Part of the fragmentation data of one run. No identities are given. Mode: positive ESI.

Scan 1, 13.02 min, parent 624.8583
(226.9519 100)
(158.9648 53)
(216.9248 30)
(336.9323 26)
(218.9197 23)
(434.8981 21)
(352.9096 18)
(200.9502 17)
(227.9500 14)
(228.9517 13)
(347.0148 12)
(270.9863 12)
(340.3526 12)
(362.9232 11)
(404.9484 11)
(284.9142 11)
(294.9338 11)
(230.9220 11)
(278.1720 10)
(302.2310 10)
(540.9069 10)
(303.1346 10)
(422.8964 10)
(622.4107 10)
(443.7915 10)
(367.8954 10)
(502.8819 10)
(475.9485 9)

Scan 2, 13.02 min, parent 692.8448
(226.9522 100)
(216.9245 21)
(404.9148 19)
(352.8971 18)
(218.9196 17)
(354.8907 15)
(200.9511 15)
(420.8881 15)
(362.9286 13)
(158.9636 12)
(331.1913 12)
(406.9694 12)
(558.4127 12)
(573.8825 12)
(570.8658 12)
(134.9973 11)
(295.9395 11)
(329.8887 11)
(220.9258 11)
(270.9756 11)
(353.9259 11)
(395.9005 10)
(228.9577 10)
(465.2290 10)
(566.8909 10)
(227.9491 10)
(540.9042 10)
(389.0482 9)

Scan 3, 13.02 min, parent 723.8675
(226.9522 100)
(362.9232 34)
(158.9623 22)
(226.9925 20)
(404.9191 16)
(227.9559 15)
(676.8597 14)
(566.8801 14)
(295.9600 13)
(395.0259 13)
(447.9106 13)
(721.6006 13)
(608.8779 13)
(502.8909 12)
(448.9928 12)
(460.9507 12)
(673.9017 12)
(401.9344 12)
(685.4510 12)
(228.9577 11)
(90.9722 11)
(449.8830 11)
(516.9026 11)
(515.9121 11)
(200.9548 11)
(570.8687 11)
(678.9119 11)
(336.8654 10)

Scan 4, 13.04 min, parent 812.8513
(226.9530 100)
(472.9011 66)
(540.8860 53)
(336.9311 43)
(537.9070 36)
(430.9122 28)
(566.8847 27)
(609.8865 27)
(608.8831 26)
(474.9431 26)
(367.0485 22)
(605.8973 22)
(483.1788 21)
(150.1293 19)
(292.0324 19)
(272.9917 19)
(676.8600 19)
(677.8805 19)
(294.9451 18)
(362.9372 18)
(786.8336 18)
(242.9326 17)
(310.9284 17)
(451.1926 17)
(227.9458 17)
(498.9018 17)
(226.9883 16)
(608.9579 16)

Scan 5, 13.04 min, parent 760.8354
(226.9529 100)
(362.9206 48)
(158.9616 40)
(404.9135 37)
(352.8937 37)
(502.8885 31)
(336.9280 28)
(216.9165 26)
(430.9133 26)
(472.8993 25)
(608.8794 23)
(638.8513 23)
(217.9453 19)
(353.8885 19)
(195.0997 19)
(200.9501 18)
(286.9016 18)
(337.9219 18)
(354.9062 18)
(544.8794 17)
(227.9500 17)
(354.8814 17)
(498.9043 16)
(310.9249 16)
(421.9038 16)
(434.9023 16)
(135.0043 16)
(268.9590 15)

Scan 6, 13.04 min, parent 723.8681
(226.9515 100)
(158.9640 44)
(472.9020 29)
(294.9386 27)
(721.6016 27)
(469.9345 26)
(498.9006 25)
(216.9212 21)
(566.9024 20)
(336.9229 20)
(608.8932 19)
(494.8587 16)
(448.8972 16)
(362.9295 16)
(382.1391 15)
(676.8735 15)
(270.9798 15)
(685.4220 15)
(276.0848 15)
(541.8840 14)
(361.9003 14)
(363.9324 14)
(200.9612 13)
(651.8646 13)
(666.8219 13)
(135.0020 13)
(378.9053 12)
(404.9124 12)

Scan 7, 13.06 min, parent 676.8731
(336.9275 100)
(472.9044 75)
(226.9503 56)
(404.9151 42)
(200.9528 42)
(540.8901 40)
(362.9267 28)
(294.9349 28)
(405.9226 21)
(337.9357 19)
(310.9322 18)
(401.9308 17)
(430.9161 15)
(158.9621 15)
(669.7756 13)
(272.1147 13)
(582.9159 12)
(270.9783 12)
(382.3068 11)
(474.9426 11)
(474.9096 11)
(106.9500 11)
(470.8957 11)
(473.8981 10)
(242.9301 10)
(338.9730 10)
(227.9550 9)
(381.2996 9)

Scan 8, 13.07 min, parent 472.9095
(200.9533 100)
(135.0009 27)
(207.1019 20)
(330.8911 16)
(471.3320 16)
(226.9547 16)
(242.9360 14)
(422.0010 14)
(230.9346 13)
(417.8942 13)
(267.1216 12)
(368.1516 12)
(158.9653 12)
(174.9583 12)
(269.9621 11)
(129.9878 11)
(200.0624 10)
(265.9681 10)
(397.2167 10)
(418.8915 10)
(279.1390 9)
(421.4289 9)
(323.1320 9)
(237.1087 9)
(379.2931 8)
(310.9252 7)
(470.8784 7)
(197.0813 5)

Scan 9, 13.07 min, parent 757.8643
(226.9494 100)
(420.8867 28)
(362.9262 24)
(158.9652 22)
(430.9113 22)
(540.8856 20)
(488.8780 20)
(608.8878 17)
(648.8657 16)
(634.8641 16)
(608.8574 16)
(566.8879 15)
(472.8982 13)
(692.8285 12)
(364.9357 11)
(567.9264 11)
(678.9178 11)
(651.8600 11)
(294.9448 11)
(611.3870 11)
(634.8992 10)
(702.8571 10)
(336.9280 10)
(593.7808 10)
(745.8381 10)
(270.9770 10)
(672.8179 10)
(693.5306 10)

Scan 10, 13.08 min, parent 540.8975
(200.9537 100)
(158.9679 25)
(226.9532 17)
(135.0069 12)
(129.9849 9)
(242.9269 8)
(337.0086 7)
(163.0793 7)
(336.9465 7)
(307.9638 6)
(331.1956 6)
(201.9576 6)
(220.1313 6)
(267.0145 6)
(354.1664 6)
(361.1631 6)
(268.9399 6)
(106.9521 6)
(265.1349 6)
(420.8589 6)
(243.9424 5)
(270.9843 5)
(298.9124 5)
(132.9842 5)
(336.9209 5)
(366.9006 5)
(238.9359 5)
(227.9595 5)

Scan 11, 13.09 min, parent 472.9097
(200.9531 100)
(135.0046 25)
(226.9504 20)
(174.9375 13)
(158.9621 12)
(398.8729 12)
(399.8791 11)
(310.9285 11)
(334.2122 10)
(437.2638 10)
(438.7215 10)
(253.1506 10)
(427.2837 10)
(270.1194 9)
(230.9288 9)
(278.8734 9)
(270.9738 9)
(393.2291 7)
(466.7509 5)
(209.0768 4)
(471.3406 4)

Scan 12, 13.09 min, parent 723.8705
(226.9528 100)
(158.9638 32)
(430.9135 31)
(362.9287 28)
(472.9084 28)
(336.9326 19)
(401.9327 17)
(265.9589 15)
(404.9167 15)
(474.9992 15)
(197.9738 14)
(498.8982 13)
(676.8610 12)
(655.4327 11)
(694.8528 11)
(379.9062 10)
(499.9330 10)
(588.8115 10)
(515.8817 10)
(480.8990 9)
(504.4642 9)
(521.8838 9)
(216.9216 9)
(721.5903 9)
(270.9869 9)
(614.8125 9)
(721.5443 9)
(363.9332 8)

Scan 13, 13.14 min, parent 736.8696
(226.9521 100)
(430.9149 63)
(362.9266 49)
(634.8861 25)
(498.9034 22)
(566.8925 19)
(381.2980 18)
(294.9344 13)
(363.9367 10)
(200.9586 9)
(702.8724 9)
(364.9359 8)
(227.9586 8)
(158.9687 6)
(635.8861 6)
(396.0595 6)
(106.9480 6)
(432.9171 6)
(493.1564 6)
(601.2435 6)
(568.8171 6)
(228.9550 5)
(242.9233 5)
(378.9058 5)
(572.4254 5)
(292.9076 5)
(434.3386 5)
(567.8923 5)

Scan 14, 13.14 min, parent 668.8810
(226.9522 100)
(362.9254 54)
(430.9142 53)
(158.9651 27)
(634.8738 20)
(566.8886 19)
(498.9016 15)
(432.9198 7)
(159.9668 6)
(573.1732 6)
(295.9418 6)
(635.8763 6)
(228.9538 6)
(294.9334 6)
(378.3017 6)
(508.8359 6)
(395.8893 6)
(455.3158 6)
(466.2176 6)
(465.9340 5)
(544.8770 5)
(667.1929 5)
(431.9223 5)
(81.9233 5)
(398.9760 5)
(406.3479 5)
(414.1234 5)
(463.2315 5)

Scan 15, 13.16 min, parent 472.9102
(200.9527 100)
(158.9641 22)
(174.9537 15)
(310.9184 12)
(132.9874 9)
(366.2793 8)
(333.1578 8)
(406.2237 8)
(226.0733 8)
(226.9489 8)
(243.9422 8)
(300.0833 8)
(230.9348 8)
(378.9214 8)
(337.1583 7)
(339.0209 7)
(135.0045 7)
(331.8768 7)
(202.9496 7)
(260.8842 7)
(416.8496 7)
(420.8534 6)
(242.9393 6)
(90.9781 6)
(245.0905 6)
(289.8604 6)
(214.7492 6)
(330.8407 6)

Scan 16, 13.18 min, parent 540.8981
(200.9530 100)
(226.9521 40)
(158.9661 13)
(201.9573 10)
(174.9496 7)
(508.3032 5)
(242.9310 5)
(106.9647 5)
(230.9535 5)
(236.9195 5)
(415.8760 5)
(336.9362 4)
(129.9851 4)
(446.8982 4)
(227.9420 4)
(310.9289 4)
(379.1742 4)
(264.8018 4)
(341.1688 4)
(402.1955 4)
(508.1282 4)
(538.8099 4)
(262.8623 4)
(538.3111 4)
(381.2464 4)
(442.8925 4)
(418.8588 3)
(440.8886 3)

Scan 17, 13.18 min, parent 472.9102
(200.9542 100)
(226.9522 39)
(174.9538 18)
(158.9654 15)
(221.9277 14)
(294.9453 10)
(310.9108 10)
(341.1541 10)
(422.8041 10)
(409.1702 9)
(457.3619 9)
(178.9431 9)
(268.1317 9)
(90.9783 8)
(280.8816 8)
(331.1420 8)
(135.0048 8)
(471.3206 8)
(471.2860 7)
(229.7393 7)
(395.8191 7)
(403.2659 7)
(246.9453 7)
(242.9371 7)
(429.4966 7)
(254.7432 6)
(407.1438 6)
(243.1974 5)

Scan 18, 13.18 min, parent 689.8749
(226.9527 100)
(158.9675 31)
(430.9172 22)
(608.8800 21)
(404.9158 15)
(609.8104 14)
(362.9275 13)
(488.8934 12)
(242.9318 12)
(420.9279 12)
(534.8882 11)
(541.9095 11)
(567.8983 11)
(472.9154 11)
(160.9698 11)
(348.8687 10)
(294.9370 10)
(431.9169 10)
(421.2505 10)
(288.9257 10)
(364.9370 10)
(498.9041 10)
(602.1874 10)
(418.8888 9)
(556.8740 9)
(336.9405 9)
(682.9292 9)
(687.9415 9)

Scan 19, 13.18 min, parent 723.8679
(226.9534 100)
(472.9073 43)
(362.9312 27)
(430.9089 27)
(336.9325 22)
(640.9281 20)
(608.8845 19)
(431.9268 18)
(380.9176 17)
(405.9159 17)
(294.9556 16)
(200.9518 16)
(159.9661 16)
(404.9128 15)
(378.9069 15)
(227.9570 15)
(242.9328 15)
(602.8455 14)
(448.8881 14)
(498.9001 13)
(305.9004 13)
(363.9301 13)
(506.8684 13)
(588.4361 13)
(297.9401 13)
(634.8362 13)
(299.9221 12)
(308.9012 12)

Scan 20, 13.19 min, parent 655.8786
(226.9519 100)
(158.9642 44)
(608.8930 42)
(382.9270 38)
(540.8965 26)
(200.9523 26)
(407.9232 18)
(404.9198 18)
(408.9448 17)
(295.2564 16)
(336.9242 16)
(521.2076 16)
(472.9057 15)
(602.8535 15)
(242.9337 14)
(473.9104 14)
(430.9106 14)
(135.0025 13)
(211.0763 13)
(356.2488 13)
(466.9032 13)
(314.9268 12)
(384.9586 12)
(536.8899 12)
(247.9471 12)
(312.9649 12)
(399.8999 12)
(339.1720 12)

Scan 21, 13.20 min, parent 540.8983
(200.9536 100)
(226.9520 17)
(268.9408 15)
(158.9634 15)
(334.8940 9)
(360.8876 9)
(458.8562 8)
(382.8691 8)
(179.0679 8)
(201.9503 8)
(352.9765 7)
(494.7802 7)
(310.9046 7)
(470.8446 7)
(226.9861 7)
(242.9270 7)
(336.9281 7)
(324.9070 7)
(140.9591 7)
(197.9794 7)
(374.9458 7)
(442.9419 7)
(252.8943 6)
(90.9762 6)
(538.4163 6)
(134.9977 6)
(224.9050 6)
(286.9540 6)

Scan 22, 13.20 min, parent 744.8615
(336.9276 100)
(226.9500 47)
(404.9163 39)
(158.9646 36)
(200.9550 34)
(430.9119 19)
(428.8938 19)
(472.9024 16)
(428.9391 15)
(540.8879 15)
(390.2985 14)
(405.9127 14)
(564.8566 14)
(574.8092 14)
(242.9301 14)
(288.9373 14)
(383.9395 14)
(380.9128 13)
(382.9107 13)
(738.0765 13)
(614.8522 13)
(492.8520 13)
(732.7820 13)
(399.9031 13)
(651.3276 13)
(176.0342 13)
(268.9396 12)
(402.9175 12)

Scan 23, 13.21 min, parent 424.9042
(220.9339 100)
(221.9392 24)
(90.9762 22)
(158.9662 18)
(216.9598 18)
(103.0229 18)
(258.9040 17)
(223.9152 16)
(226.9571 16)
(244.9194 16)
(290.9424 15)
(140.1445 14)
(135.0000 13)
(168.9357 13)
(283.9178 13)
(308.8901 13)
(239.9398 12)
(310.1576 12)
(161.0297 12)
(280.9044 12)
(288.9260 12)
(312.8978 12)
(292.0774 12)
(338.8965 12)
(350.8911 11)
(277.1811 11)
(311.1924 11)
(164.9373 11)

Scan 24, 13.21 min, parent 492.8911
(220.9371 100)
(288.9220 55)
(226.9540 22)
(240.9150 14)
(238.9464 13)
(221.9303 11)
(158.9664 11)
(350.9045 10)
(377.9035 9)
(216.9373 8)
(222.9406 8)
(491.2955 8)
(265.9003 8)
(294.8969 8)
(440.8418 8)
(354.8672 8)
(394.8744 8)
(161.0954 8)
(210.9111 8)
(327.9117 8)
(194.9389 7)
(329.1562 7)
(200.9475 7)
(367.9077 7)
(378.8945 7)
(392.8741 7)
(300.9046 7)
(340.8888 7)

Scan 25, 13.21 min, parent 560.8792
(288.9228 100)
(220.9353 69)
(226.9496 23)
(289.9346 16)
(158.9630 12)
(418.8833 9)
(242.9332 8)
(288.8822 8)
(326.9142 8)
(334.8954 8)
(290.9284 8)
(294.8593 8)
(334.9417 8)
(332.9038 8)
(330.9241 7)
(531.8651 7)
(208.9474 7)
(140.1421 7)
(336.9230 7)
(497.7861 7)
(362.9431 7)
(288.9837 7)
(296.9888 7)
(356.9126 7)
(221.9404 7)
(354.2039 6)
(504.8085 6)
(308.9018 6)

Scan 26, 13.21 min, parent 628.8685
(288.9242 100)
(226.9506 26)
(158.9628 15)
(356.9114 14)
(394.8598 12)
(220.9326 11)
(418.8913 11)
(262.9199 10)
(488.8617 9)
(491.1216 8)
(376.8828 8)
(613.8754 8)
(422.8585 7)
(466.8972 7)
(90.9762 7)
(140.1492 6)
(106.9542 6)
(301.1429 6)
(216.9217 6)
(488.8895 6)
(583.0982 6)
(356.9886 6)
(271.9018 6)
(289.9170 6)
(325.1211 6)
(424.9068 6)
(531.8192 6)
(200.9602 5)

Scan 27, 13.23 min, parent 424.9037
(220.9367 100)
(344.8904 26)
(205.0673 18)
(367.8881 18)
(123.0423 17)
(381.9022 17)
(224.9285 17)
(244.8723 16)
(320.0770 15)
(322.8244 15)
(371.8495 15)
(288.9282 15)
(354.9117 15)
(396.8677 15)
(398.1970 15)
(158.9653 14)
(290.9013 14)
(252.9413 13)
(326.8900 13)
(330.8548 13)
(342.9049 13)
(314.1726 13)
(222.9272 12)
(219.7945 12)
(188.9118 12)
(210.8963 11)
(306.8887 11)
(318.8711 11)

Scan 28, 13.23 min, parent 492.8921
(220.9364 100)
(288.9225 59)
(158.9628 21)
(250.9544 15)
(359.2175 12)
(372.9133 12)
(271.9014 12)
(490.8210 12)
(200.9557 11)
(233.1233 11)
(318.8107 11)
(474.8468 11)
(278.9063 10)
(392.8853 10)
(328.9030 9)
(386.8770 9)
(464.8175 9)
(221.9434 9)
(475.8578 9)
(350.9019 9)
(419.8411 9)
(490.3722 9)
(422.8559 8)
(366.8658 8)
(462.8288 8)
(238.9509 8)
(348.8973 8)
(428.9344 8)

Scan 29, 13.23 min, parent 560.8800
(288.9250 100)
(220.9360 82)
(350.8964 18)
(423.8510 17)
(431.8947 16)
(504.8301 16)
(286.8727 14)
(314.9174 14)
(351.8999 14)
(226.9512 13)
(310.8866 13)
(159.9706 12)
(334.8779 12)
(371.8802 12)
(511.1502 12)
(158.9669 12)
(205.1186 12)
(289.9203 12)
(378.8901 12)
(496.8134 12)
(559.2930 12)
(292.9108 12)
(356.9316 11)
(520.8016 11)
(282.9056 11)
(304.9025 11)
(455.8550 11)
(222.9391 10)

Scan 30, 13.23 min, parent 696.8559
(288.9227 100)
(490.8373 39)
(356.9087 38)
(220.9424 38)
(226.9545 36)
(496.8335 26)
(158.9656 25)
(530.8387 25)
(424.9026 24)
(221.9418 23)
(559.8202 22)
(438.9002 20)
(289.9110 19)
(496.8800 18)
(336.9278 17)
(433.5093 17)
(556.7825 17)
(558.8694 17)
(564.1039 17)
(599.8386 17)
(262.9195 16)
(446.8535 16)
(638.8015 16)
(434.8487 16)
(498.8560 16)
(290.9250 15)
(462.8544 15)
(534.8334 15)

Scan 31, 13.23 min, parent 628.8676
(288.9233 100)
(226.9521 41)
(158.9641 28)
(220.9334 21)
(404.8589 16)
(380.9344 15)
(627.0956 15)
(358.8883 15)
(441.7484 15)
(326.8849 14)
(90.9761 14)
(424.8471 14)
(576.8093 14)
(446.8433 13)
(530.8505 13)
(359.8930 13)
(542.7651 13)
(193.1229 13)
(627.3647 13)
(458.8598 12)
(418.9159 12)
(494.8547 12)
(508.7997 12)
(627.2700 12)
(218.9191 12)
(441.9575 11)
(353.8926 11)
(514.1918 11)

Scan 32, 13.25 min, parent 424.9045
(220.9373 100)
(206.9349 18)
(323.9019 16)
(158.9615 16)
(354.9119 16)
(420.8778 15)
(320.8574 15)
(221.1777 14)
(294.9070 14)
(380.7831 14)
(181.0868 14)
(392.8383 14)
(318.9175 13)
(288.8752 13)
(414.8771 13)
(221.9277 12)
(313.2071 12)
(245.9262 12)
(298.8985 12)
(380.8492 12)
(346.8944 12)
(156.9042 11)
(256.9039 11)
(240.9210 11)
(288.9177 11)
(376.8632 11)
(306.8819 11)
(263.8725 10)

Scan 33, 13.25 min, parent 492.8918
(220.9339 100)
(288.9228 53)
(158.9641 30)
(202.0633 25)
(344.8796 21)
(395.8537 19)
(280.8875 18)
(230.9136 18)
(238.9419 17)
(310.8868 17)
(368.8471 17)
(472.3136 17)
(219.0930 16)
(350.8929 16)
(357.1349 16)
(376.8516 16)
(491.3197 16)
(251.1311 16)
(470.8269 16)
(221.9449 15)
(449.0863 15)
(226.9509 15)
(266.8811 15)
(90.9761 14)
(246.9224 14)
(188.9174 14)
(379.0569 14)
(179.0704 14)

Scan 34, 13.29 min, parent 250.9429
(158.9291 100)
(140.9170 45)
(176.9389 42)
(132.9290 19)
(96.9273 18)
(186.9299 18)
(166.9384 17)
(172.9503 16)
(188.9193 14)
(194.9436 14)
(208.1280 13)
(204.9533 13)
(184.9525 13)
(215.9464 13)
(221.9507 13)
(138.9664 12)
(205.9545 12)
(114.9190 12)
(198.9211 12)
(220.9023 11)
(235.1118 11)
(156.8895 11)
(211.9120 11)
(143.0023 11)
(112.9236 11)
(206.9325 11)
(207.9357 11)
(93.0684 11)

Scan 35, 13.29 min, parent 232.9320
(158.9292 100)
(140.9189 42)
(190.9469 33)
(133.0437 22)
(150.8978 20)
(163.9112 20)
(180.9260 20)
(188.1876 20)
(152.9411 18)
(172.9372 18)
(188.9556 18)
(154.9511 18)
(160.9248 17)
(167.0524 17)
(187.9857 17)
(204.9504 16)
(134.9419 16)
(114.9181 15)
(216.8715 15)
(111.8939 14)
(216.9565 14)
(134.9258 14)
(128.8919 13)
(210.9050 13)
(96.9305 13)
(144.9318 13)
(216.9272 13)
(116.9130 12)

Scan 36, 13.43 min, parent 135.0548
(121.0892 100)
(120.0809 36)
(99.9533 16)
(118.0628 15)
(120.9432 14)
(122.0884 13)
(106.0658 12)
(124.0755 10)

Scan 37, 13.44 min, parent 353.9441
(312.9124 100)
(294.9005 59)
(276.8810 34)
(331.2184 34)
(221.8885 30)
(304.9013 27)
(252.9066 26)
(265.9552 25)
(305.8577 25)
(314.9140 24)
(309.3867 22)
(299.3631 22)
(291.8254 21)
(292.9041 21)
(212.9157 20)
(296.8513 20)
(256.8815 20)
(312.9534 19)
(224.9462 19)
(266.8550 19)
(295.8646 19)
(273.9070 18)
(285.8725 18)
(290.8761 18)
(144.9247 17)
(258.8860 17)
(270.8033 17)
(290.9150 17)

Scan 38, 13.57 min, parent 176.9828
(140.9601 100)
(158.9697 100)
(176.9812 93)
(122.9495 68)
(138.9628 49)
(150.9559 28)
(156.9733 25)
(174.9843 23)
(120.9530 23)
(151.9557 20)
(162.9774 19)
(121.9564 17)
(137.9430 17)
(159.9822 17)
(160.9727 16)
(148.9581 15)
(96.9636 15)
(141.9555 15)
(168.9254 15)
(134.9455 14)
(132.9335 14)
(168.9638 14)
(92.9014 13)
(111.9718 13)
(130.9356 13)
(170.9642 13)
(157.0216 12)
(131.0017 12)

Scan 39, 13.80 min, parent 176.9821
(176.9814 100)
(158.9712 90)
(140.9581 78)
(122.9488 76)
(174.9755 75)
(120.9514 48)
(138.9555 29)
(134.9405 19)
(168.9694 18)
(154.9906 17)
(156.9737 15)
(139.9486 14)
(160.9081 14)
(141.9563 14)
(115.9765 14)
(150.9543 14)
(97.9911 13)
(157.9655 13)
(101.9507 12)
(116.9279 12)
(167.9150 12)
(136.8465 11)
(132.9885 11)
(135.1060 11)
(159.9704 11)
(118.9248 11)
(140.8636 11)
(153.9517 11)

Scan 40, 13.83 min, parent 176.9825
(176.9804 100)
(122.9506 93)
(138.9539 53)
(158.9697 52)
(140.9611 50)
(174.9724 30)
(156.9665 29)
(174.9928 28)
(150.9570 27)
(139.9537 19)
(120.9408 17)
(107.9255 15)
(124.9635 13)
(153.9689 11)
(154.9880 11)
(133.9817 11)
(97.9950 10)
(123.9489 10)
(141.9593 10)
(154.1295 10)
(168.9610 10)
(121.9518 10)
(171.0759 9)
(115.9464 9)
(134.1015 9)
(142.9664 9)
(98.9925 9)
(120.9561 9)

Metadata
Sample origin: Acropora yongei
MS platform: maXis
Material: coral tissue extract
Extract: 70% methanol
Method: C18 UPLC, positive ESI, maXis Q-TOF
Study: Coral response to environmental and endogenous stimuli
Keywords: coral, bleaching, growth, ontogeny
MassIVE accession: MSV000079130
